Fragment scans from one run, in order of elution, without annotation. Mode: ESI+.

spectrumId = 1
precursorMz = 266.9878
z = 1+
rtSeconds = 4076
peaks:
249.172[999];
248.202[451];
169.026[302];
231.188[200];
123.084[169];
209.167[150];
225.125[149];
207.070[140];
250.177[82];
221.214[79];
203.095[73];
191.128[71];
97.037[67];
210.134[67];
239.166[64];
151.111[57];
164.994[55];
109.096[55]

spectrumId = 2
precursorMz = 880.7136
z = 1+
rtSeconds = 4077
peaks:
821.702[999];
820.737[676];
183.984[584];
863.814[123];
837.653[110];
862.820[100];
795.643[65];
739.822[56];
819.794[54];
822.684[50];
605.692[49];
697.730[45];
861.842[39];
579.636[38];
696.791[34]

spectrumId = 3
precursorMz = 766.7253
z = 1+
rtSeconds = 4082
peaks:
184.073[999];
766.722[206];
146.982[156];
707.497[126];
625.518[95];
668.473[75];
95.085[63];
561.522[46];
109.101[46];
708.914[43];
164.008[41];
279.269[40];
603.535[37];
495.433[33];
97.101[33];
579.520[33]

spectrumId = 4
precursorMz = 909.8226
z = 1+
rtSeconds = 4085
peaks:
184.073[999];
185.077[151];
283.018[70];
186.078[43]

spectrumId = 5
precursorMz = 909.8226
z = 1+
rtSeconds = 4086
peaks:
891.917[999];
824.736[365];
892.818[349];
625.641[338];
851.737[335];
649.591[284];
849.742[279];
890.977[261];
579.579[156];
850.734[156];
605.646[132];
653.659[130];
874.009[106];
283.035[102];
606.691[101];
627.646[94];
608.598[88];
580.517[87]

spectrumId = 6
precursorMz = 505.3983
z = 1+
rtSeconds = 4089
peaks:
487.546[999];
488.514[168];
447.387[158];
486.674[132];
445.468[125];
469.703[96];
497.130[67];
151.154[49];
446.412[45];
417.655[44];
463.555[43];
253.248[40];
137.133[33];
281.274[33];
179.146[32]

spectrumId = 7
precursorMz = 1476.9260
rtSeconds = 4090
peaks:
876.555[999];
875.519[904];
601.651[484];
873.558[247];
874.446[243];
602.579[217];
901.586[142];
900.586[137];
878.577[120];
872.587[116];
902.679[111];
871.574[110];
854.536[94];
877.543[94];
899.585[85];
881.595[73];
882.573[71];
884.659[69]

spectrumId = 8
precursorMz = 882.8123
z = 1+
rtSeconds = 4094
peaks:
607.621[999];
606.618[695];
183.962[694];
865.743[625];
864.997[614];
479.541[517];
581.542[456];
508.543[425];
580.517[399];
441.328[352];
792.811[335];
823.687[268];
749.713[222];
864.080[220];
822.665[203];
763.647[195];
469.440[179];
605.699[169]

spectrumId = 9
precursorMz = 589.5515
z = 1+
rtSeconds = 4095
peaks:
571.579[999];
570.841[180];
529.423[125];
531.494[122];
553.573[103];
572.430[96];
530.833[56];
151.014[56];
501.449[54];
265.229[54];
515.537[54];
307.149[53];
557.616[49];
505.604[48];
136.992[46];
559.763[43];
491.516[43];
533.202[43]

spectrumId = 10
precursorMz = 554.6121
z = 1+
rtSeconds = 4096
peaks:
535.864[999];
297.525[327];
296.559[266]

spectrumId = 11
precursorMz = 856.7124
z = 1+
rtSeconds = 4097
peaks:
183.949[999];
838.896[74];
837.955[43]

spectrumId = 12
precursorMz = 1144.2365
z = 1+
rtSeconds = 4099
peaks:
592.788[999];
578.784[879];
566.717[690];
1126.201[649];
1084.006[405];
552.668[350];
1084.895[134];
1085.905[127];
1070.204[120];
507.370[108];
1082.223[106];
721.770[99];
999.796[99];
1127.204[99];
891.616[97];
518.353[96];
583.484[90];
1056.934[83]

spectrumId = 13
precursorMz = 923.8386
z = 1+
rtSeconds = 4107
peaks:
905.998[999];
553.704[954];
552.690[718];
865.920[440];
906.856[332];
905.276[292];
863.807[268];
554.716[250];
838.830[246];
865.003[176];
836.024[151];
641.622[146];
622.743[142];
594.511[141];
643.629[138];
593.581[116];
862.152[109];
621.661[107]

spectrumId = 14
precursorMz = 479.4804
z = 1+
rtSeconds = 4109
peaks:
425.447[999];
461.450[228];
405.452[149];
462.426[82];
389.345[62];
419.304[55];
421.249[50];
387.410[42];
443.375[42]

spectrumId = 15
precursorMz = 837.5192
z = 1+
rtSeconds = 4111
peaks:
463.568[999];
445.526[651];
340.022[180];
820.322[165];
778.747[154];
462.940[88];
819.056[39];
780.849[35];
777.747[31]

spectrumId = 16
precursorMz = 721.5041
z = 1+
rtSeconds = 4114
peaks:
703.754[999];
183.999[638];
702.806[505];
661.630[378];
595.399[267];
663.585[227];
648.709[191];
312.329[189];
311.323[185];
704.754[159];
685.706[135];
647.646[129];
662.643[121];
646.771[107];
660.814[86];
366.313[83];
362.400[81];
325.388[74]

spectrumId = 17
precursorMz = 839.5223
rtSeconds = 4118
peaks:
464.546[999];
447.525[911];
780.649[473];
340.073[400];
822.729[309];
821.897[303];
341.151[203];
792.768[187];
820.862[139];
781.651[129];
564.615[109];
342.128[100];
762.547[82];
779.113[73];
629.657[64];
249.282[62];
740.868[59];
795.618[57]

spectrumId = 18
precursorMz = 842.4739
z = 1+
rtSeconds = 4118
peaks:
521.509[999];
825.759[979];
495.479[441];
597.535[393];
625.556[244];
569.504[174];
825.045[155];
571.522[126];
313.271[80];
287.198[76];
543.450[75];
807.750[74];
823.867[66];
575.581[55];
295.292[47];
392.384[43];
782.766[41];
523.562[34]

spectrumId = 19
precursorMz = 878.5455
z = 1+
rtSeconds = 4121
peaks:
819.709[999]

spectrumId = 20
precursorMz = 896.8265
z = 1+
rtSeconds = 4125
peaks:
879.854[999];
879.046[410];
479.516[328];
837.744[299];
455.343[284];
735.674[236];
625.633[223];
451.504[195];
838.865[184];
615.578[177];
569.581[176];
861.668[175];
693.735[167];
641.544[156];
507.618[152];
599.643[146];
593.537[137];
483.480[136]

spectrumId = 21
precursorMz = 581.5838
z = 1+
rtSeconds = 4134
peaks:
324.363[999];
296.332[987];
562.628[635];
300.326[336];
563.633[274];
325.366[250];
268.300[246];
352.394[221];
297.334[176];
328.358[159];
356.389[120];
272.294[75];
282.316[71];
353.397[58];
301.329[55];
310.347[49];
295.319[44];
338.376[39]

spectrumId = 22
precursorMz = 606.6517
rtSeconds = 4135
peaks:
340.407[999];
284.323[787];
588.732[103];
300.374[69];
312.376[48];
228.228[43];
589.658[30]

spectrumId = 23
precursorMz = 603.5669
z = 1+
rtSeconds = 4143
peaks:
585.609[999];
265.194[447];
586.556[288];
545.372[209];
543.533[157];
584.639[138];
529.499[126];
547.567[112];
321.273[105];
247.187[105];
337.303[90];
519.581[87];
449.439[86];
435.488[86];
567.653[85];
151.049[83];
393.440[83];
421.386[82]

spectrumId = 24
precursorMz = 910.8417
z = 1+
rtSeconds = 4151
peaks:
184.073[999];
185.077[154];
479.482[103];
507.513[62];
186.078[49];
283.019[39];
850.882[38];
109.101[33];
451.451[31]

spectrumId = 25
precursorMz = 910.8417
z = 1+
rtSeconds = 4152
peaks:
893.771[999];
892.908[996];
507.540[816];
479.558[704];
852.855[516];
850.853[502];
469.348[468];
441.368[442];
493.540[366];
825.709[343];
863.575[341];
735.741[308];
875.912[307];
635.650[304];
451.519[300];
892.055[296];
497.429[254];
634.691[228]

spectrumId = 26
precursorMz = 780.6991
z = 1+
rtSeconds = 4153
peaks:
535.591[999];
509.588[970];
507.578[714];
521.581[559];
523.590[530];
495.562[527];
563.622[407];
481.563[387];
763.777[273];
537.590[238];
577.624[208];
549.598[208];
479.563[142];
493.581[126];
339.351[78];
591.650[76];
367.402[68];
762.848[54]

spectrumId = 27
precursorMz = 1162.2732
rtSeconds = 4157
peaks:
581.780[999];
580.931[498];
582.611[421]

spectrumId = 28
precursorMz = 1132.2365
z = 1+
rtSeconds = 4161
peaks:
581.642[999];
553.611[904];
552.608[868];
580.638[841];
582.646[134];
554.614[114];
296.331[66]

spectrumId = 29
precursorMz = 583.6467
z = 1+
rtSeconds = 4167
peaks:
565.084[999];
325.888[111];
297.908[101];
353.852[61];
326.981[59];
269.856[48];
354.928[44];
299.009[35];
324.788[35];
296.806[35]

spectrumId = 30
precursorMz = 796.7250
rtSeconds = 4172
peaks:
551.574[999];
550.576[828];
523.559[581];
496.534[561];
497.533[503];
522.567[443];
525.553[388];
524.560[340];
579.592[319];
549.576[258];
779.806[226];
495.519[222];
578.591[200];
521.586[160];
737.691[140];
778.813[59];
577.608[57];
777.855[31]

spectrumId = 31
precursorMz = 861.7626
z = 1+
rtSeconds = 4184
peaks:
184.073[999];
185.077[252];
186.078[165];
843.907[45];
109.101[40];
551.482[38];
313.254[34];
124.999[31];
121.101[31]

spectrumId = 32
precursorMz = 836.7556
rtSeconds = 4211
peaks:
565.620[999];
551.605[942];
563.627[910];
564.632[881];
537.608[863];
550.609[830];
536.592[821];
819.857[598];
562.625[589];
591.652[499];
577.641[440];
579.632[392];
590.651[367];
549.627[337];
578.644[306];
535.598[286];
576.632[277];
538.606[162]

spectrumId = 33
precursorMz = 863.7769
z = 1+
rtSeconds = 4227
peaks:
287.236[999];
551.480[990];
313.271[784];
845.921[634];
844.919[561];
95.085[465];
395.284[434];
606.652[411];
144.900[384];
321.857[383];
135.859[369];
139.838[368];
632.349[368];
119.839[354];
176.941[343]

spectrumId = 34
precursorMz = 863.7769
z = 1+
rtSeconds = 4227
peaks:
845.921[999];
846.988[733];
551.433[730];
807.812[625];
845.165[503];
533.556[424];
569.655[368];
313.271[340];
590.568[340];
607.711[303];
564.609[289];
563.739[248];
578.723[233];
577.659[216];
589.631[213];
828.501[186];
576.571[177];
827.138[177]

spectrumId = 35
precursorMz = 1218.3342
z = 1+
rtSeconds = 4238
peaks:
609.674[999];
610.677[714];
608.672[433];
611.681[137]

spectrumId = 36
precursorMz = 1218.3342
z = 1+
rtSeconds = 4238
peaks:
609.863[999];
609.036[583];
610.690[380]

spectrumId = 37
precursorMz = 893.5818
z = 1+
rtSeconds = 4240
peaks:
519.574[999];
501.613[640];
875.943[120];
340.104[114];
876.682[61];
637.661[55];
874.957[51];
833.740[48];
500.857[46];
834.969[42];
835.910[37];
610.568[35];
639.713[30];
636.662[30]

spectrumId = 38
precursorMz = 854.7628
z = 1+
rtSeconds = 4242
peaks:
598.539[999];
599.556[930];
572.542[595];
573.567[458];
600.573[454];
597.554[388];
601.602[344];
571.561[317];
574.564[246];
575.574[178];
837.971[161];
627.590[144];
626.611[135];
510.539[125];
796.814[109];
576.663[104];
509.555[103];
838.827[94]

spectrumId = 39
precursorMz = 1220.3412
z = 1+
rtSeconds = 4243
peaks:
610.744[999];
609.862[690];
611.647[650];
608.887[181];
612.629[159]

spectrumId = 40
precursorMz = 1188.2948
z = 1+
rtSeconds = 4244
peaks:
609.674[999];
581.643[944];
580.638[923];
608.670[915];
296.331[269];
352.393[189];
324.362[118];
610.677[99];
563.629[88];
297.336[80];
582.649[78];
591.661[72];
353.396[68];
562.628[67];
268.300[50];
590.660[49];
325.365[46]

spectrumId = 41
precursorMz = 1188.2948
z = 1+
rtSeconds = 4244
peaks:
609.686[999];
608.800[982];
580.772[949];
581.695[865]

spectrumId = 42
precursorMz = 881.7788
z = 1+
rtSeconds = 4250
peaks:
881.772[999];
624.575[255];
598.547[227];
625.557[163];
599.565[162];
600.569[152];
822.705[131];
597.526[100];
623.595[92];
601.534[87];
626.558[69];
574.538[56];
596.634[46];
823.726[38];
863.910[33];
573.564[32];
825.814[31];
575.563[29]

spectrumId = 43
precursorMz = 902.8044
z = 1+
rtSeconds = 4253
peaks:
885.882[999];
603.624[492];
602.651[394];
629.652[255];
578.640[241];
579.606[207];
628.643[198];
605.630[175];
604.640[169];
601.625[163];
867.898[151];
884.979[151];
577.625[130];
627.624[60];
600.629[51];
631.639[38];
630.651[32];
576.628[30]

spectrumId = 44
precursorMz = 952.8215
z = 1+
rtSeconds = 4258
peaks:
606.703[999];
605.833[552];
935.888[383];
607.562[317];
935.040[305];
653.646[286];
603.938[157];
650.717[152];
652.687[139];
651.712[103];
649.710[56];
917.928[32]

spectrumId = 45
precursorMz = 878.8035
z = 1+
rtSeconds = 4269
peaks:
578.663[999];
579.626[964];
605.630[465];
604.645[443];
577.679[302];
861.868[229];
603.658[113]

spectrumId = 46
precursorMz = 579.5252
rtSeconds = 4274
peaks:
265.263[999];
266.253[983];
239.231[566];
240.226[419];
248.251[240];
247.258[228];
322.311[212];
504.584[203];
314.320[182];
313.302[161];
321.306[158];
267.242[148];
135.052[142];
137.084[120];
151.109[111];
149.089[105];
123.086[98];
165.141[97]

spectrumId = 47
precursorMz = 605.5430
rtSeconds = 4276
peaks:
265.253[999];
266.234[766];
247.226[236];
530.557[224];
321.291[190];
322.284[189];
248.229[170];
340.309[147];
267.229[128];
339.296[121];
135.048[104];
149.076[93];
531.586[75];
151.076[56];
163.087[56];
548.583[53];
165.093[52];
323.280[48]

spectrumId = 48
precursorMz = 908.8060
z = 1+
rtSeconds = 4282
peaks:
625.631[999];
563.623[815];
626.630[466];
891.840[337];
651.616[202];
609.648[112];
603.641[81];
627.662[74];
623.652[67];
604.660[48];
649.627[44];
624.656[33]

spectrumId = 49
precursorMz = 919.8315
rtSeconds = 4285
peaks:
863.840[999];
902.056[226];
901.111[143];
635.780[118];
807.846[113];
649.697[98];
590.782[92];
636.761[79];
861.689[77];
902.971[77];
577.663[72];
637.678[68];
864.535[67];
859.960[67];
663.617[62];
591.787[50];
884.009[49];
603.614[44]

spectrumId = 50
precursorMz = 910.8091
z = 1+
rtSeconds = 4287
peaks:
184.073[999];
626.518[492];
627.523[464];
605.540[359];
606.544[306];
604.535[301];
628.534[273];
629.526[128];
822.251[124];
269.228[123];
273.089[111];
838.521[110];
625.522[105];
617.441[104];
261.797[99];
109.103[95];
285.215[94];
340.008[90]

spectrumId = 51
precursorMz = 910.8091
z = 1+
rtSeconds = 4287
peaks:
564.622[999];
893.875[823];
565.601[796];
627.591[666];
626.590[604];
653.594[418];
563.647[361];
652.632[298];
625.575[293];
893.025[176];
628.599[169];
651.758[148];
611.614[128];
610.704[124];
629.596[80];
892.032[67];
624.652[64];
654.585[48]

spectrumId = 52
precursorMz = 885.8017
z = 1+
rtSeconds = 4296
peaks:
868.925[999];
538.659[388];
868.086[325];
537.660[273];
601.640[245];
612.661[215];
629.679[123];
603.666[113];
611.681[92];
626.644[90];
628.673[75];
579.660[72];
564.647[53];
867.127[43];
289.250[39];
625.613[36];
627.649[36];
602.651[35]

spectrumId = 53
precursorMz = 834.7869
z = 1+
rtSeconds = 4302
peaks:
184.073[999];
185.077[189];
186.078[73];
612.406[56];
261.967[56];
345.224[55];
217.115[52];
775.032[51];
803.068[51];
576.429[50];
166.822[47];
567.476[47];
661.164[46];
90.939[44];
556.761[44];
111.874[39];
90.954[38]

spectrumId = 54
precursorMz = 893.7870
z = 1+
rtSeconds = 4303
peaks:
563.617[999];
611.609[460];
651.626[258];
593.618[194];
313.275[163];
653.630[154];
592.629[150];
594.625[120];
875.828[106];
591.652[82];
876.869[75];
579.601[66];
619.662[65];
605.645[64];
606.628[64];
637.658[58];
620.665[54];
608.631[51]

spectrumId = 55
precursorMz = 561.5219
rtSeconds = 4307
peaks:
307.255[999];
543.496[577];
289.262[481];
163.053[185];
122.991[158];
134.979[154];
120.993[145];
295.329[141];
149.031[120];
237.171[119];
191.116[110];
137.034[92];
219.174[89];
179.062[89];
177.152[88];
205.201[88];
279.233[87];
151.141[79]

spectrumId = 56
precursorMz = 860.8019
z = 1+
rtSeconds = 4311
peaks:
184.073[999];
185.077[210];
267.268[140];
323.332[75];
186.078[44]

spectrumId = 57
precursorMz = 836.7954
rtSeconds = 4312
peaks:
563.611[999];
537.622[675];
565.578[480];
577.609[443];
819.872[344];
551.628[337];
819.097[324];
562.654[235];
549.494[231];
591.648[218];
539.698[172];
538.649[132];
564.633[129];
535.528[123];
536.709[91];
479.499[83];
776.706[82];
437.470[66]

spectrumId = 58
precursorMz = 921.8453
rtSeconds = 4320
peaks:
865.736[999];
903.933[191];
809.805[98];
592.653[84];
639.673[82];
621.661[79];
593.692[75];
904.803[67];
577.577[64];
605.639[59];
579.621[56];
622.737[53];
902.958[44];
665.691[42];
583.639[39];
861.741[38];
863.861[35];
637.675[35]

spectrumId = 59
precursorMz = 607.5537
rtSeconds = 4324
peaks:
265.285[999];
266.287[925];
267.271[508];
300.367[460];
268.274[284];
247.264[243];
532.656[236];
248.277[230];
322.349[230];
321.318[213];
590.757[211];
294.310[181];
293.322[168];
588.789[153];
341.380[144];
135.029[118];
249.275[115];
149.102[103]

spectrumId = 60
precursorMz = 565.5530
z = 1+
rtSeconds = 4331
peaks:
281.261[999];
309.290[937];
547.600[903];
548.495[628];
239.184[377];
225.209[361];
155.097[312];
141.134[297];
169.081[296];
291.291[285];
263.277[284];
297.320[254];
546.711[210];
127.051[182];
507.342[181];
282.337[164];
183.159[156];
327.392[156]

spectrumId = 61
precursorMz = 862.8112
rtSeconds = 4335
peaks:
563.504[999];
577.518[707];
589.520[681];
184.073[398];
603.537[248];
591.533[238];
594.656[162];
575.512[109];
186.077[106];
185.078[104];
265.252[98];
549.488[97];
691.810[95];
615.686[95];
137.134[94];
710.966[92];
313.271[86];
570.703[83]

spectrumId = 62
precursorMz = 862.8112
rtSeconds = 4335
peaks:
589.680[999];
563.657[963];
605.673[578];
577.639[539];
845.927[513];
604.692[422];
845.119[263];
603.668[202];
578.692[168];
579.644[140];
844.261[123];
591.636[121];
594.763[117];
241.245[79];
240.251[77];
565.709[69];
575.590[62];
606.678[50]

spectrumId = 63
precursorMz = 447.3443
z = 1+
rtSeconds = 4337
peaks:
289.117[999];
141.047[890];
307.154[431];
85.020[282];
99.022[241];
149.019[105];
429.431[60];
431.140[43];
288.006[37]

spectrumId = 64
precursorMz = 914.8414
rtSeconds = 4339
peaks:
897.798[999];
566.631[296];
567.613[235];
565.617[126];
612.626[73];
641.680[73];
613.602[72];
640.629[71];
655.655[37]

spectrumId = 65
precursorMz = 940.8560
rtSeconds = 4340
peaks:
923.967[999];
592.700[320];
593.698[309];
923.174[154];
641.693[128];
591.725[110];
640.686[100];
655.694[91];
922.101[65];
656.716[58];
315.317[47];
653.676[40];
639.699[40];
607.686[39];
612.661[38];
613.678[37];
652.661[33]

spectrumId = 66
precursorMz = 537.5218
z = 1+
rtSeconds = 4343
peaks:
281.223[999];
297.268[523];
225.194[520];
263.270[445];
141.006[352];
155.060[316];
239.198[253];
169.210[226];
99.086[166];
127.103[162];
113.088[133];
257.308[119];
122.999[90];
309.355[73];
407.486[68];
519.559[67];
207.191[66];
253.282[62]

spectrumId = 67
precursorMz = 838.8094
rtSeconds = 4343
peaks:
565.581[999];
564.568[649];
821.783[419];
538.548[257];
539.596[215];
820.746[203];
563.677[193];
551.639[141];
537.516[109];
579.634[85];
592.638[51];
593.563[45];
552.653[45];
578.762[44];
791.870[39];
553.789[38];
779.905[30]

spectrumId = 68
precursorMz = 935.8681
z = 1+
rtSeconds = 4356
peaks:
635.700[999];
634.692[935];
636.694[769];
633.692[630];
607.650[593];
605.681[508];
606.661[480];
918.935[469];
608.651[389];
661.704[377];
662.737[346];
579.609[340];
632.686[323];
578.651[248];
580.619[229];
604.653[149];
918.021[148];
660.735[144]

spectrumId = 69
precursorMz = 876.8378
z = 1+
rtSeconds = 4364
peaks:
577.632[999];
603.627[490];
859.888[148];
575.619[52];
605.640[50]

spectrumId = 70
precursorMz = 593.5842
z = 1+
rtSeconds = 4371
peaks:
575.552[999];
576.544[405];
327.325[305];
325.397[237];
584.990[218];
535.517[216];
337.399[211];
533.639[203];
310.313[197];
574.746[163];
169.083[155];
155.171[155];
557.613[153];
183.186[152];
519.501[143];
267.265[129];
239.272[125];
113.034[120]

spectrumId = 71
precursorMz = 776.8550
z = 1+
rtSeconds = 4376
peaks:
759.888[999];
370.404[286];
758.994[265];
758.053[63];
392.348[52];
300.363[32];
155.063[32];
183.153[31]

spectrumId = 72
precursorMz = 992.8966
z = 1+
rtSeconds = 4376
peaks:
398.996[999];
622.965[934];
880.776[846];
640.974[837];
400.998[823];
311.237[667];
312.243[400];
95.085[269];
256.062[253];
109.024[252];
791.596[252];
209.773[246];
796.892[244];
203.058[226];
399.989[215];
253.173[213];
646.597[212];
198.998[210]

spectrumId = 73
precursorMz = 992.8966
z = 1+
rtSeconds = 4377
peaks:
976.011[999];
645.814[573];
975.118[239];
693.718[205];
937.191[139];
651.676[85];
936.568[66];
311.209[53];
880.976[49];
933.018[48];
721.860[42];
710.788[38];
664.767[37];
647.909[33];
653.779[32];
709.761[31];
935.109[31]

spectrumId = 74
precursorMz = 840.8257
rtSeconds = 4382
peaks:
822.958[999];
823.739[434];
566.639[339];
567.641[277];
782.950[142];
780.957[142];
822.010[119];
585.708[100];
565.605[84];
553.729[75];
580.591[70];
781.895[70];
824.547[68];
552.702[68];
793.828[67];
812.721[67];
581.679[67];
832.036[58]

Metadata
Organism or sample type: Homo sapiens
Acquired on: LTQ Orbitrap Velos
Study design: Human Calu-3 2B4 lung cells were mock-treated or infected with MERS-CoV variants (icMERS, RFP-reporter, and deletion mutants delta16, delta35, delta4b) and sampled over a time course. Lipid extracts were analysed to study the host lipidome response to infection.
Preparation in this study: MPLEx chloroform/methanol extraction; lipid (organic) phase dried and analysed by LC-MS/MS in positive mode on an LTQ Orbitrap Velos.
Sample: time: 18 hours; material: Calu-3 2B4 cells; method: lipidomics, positive mode; treatment: MERS-CoV delta35 mutant infection
Project: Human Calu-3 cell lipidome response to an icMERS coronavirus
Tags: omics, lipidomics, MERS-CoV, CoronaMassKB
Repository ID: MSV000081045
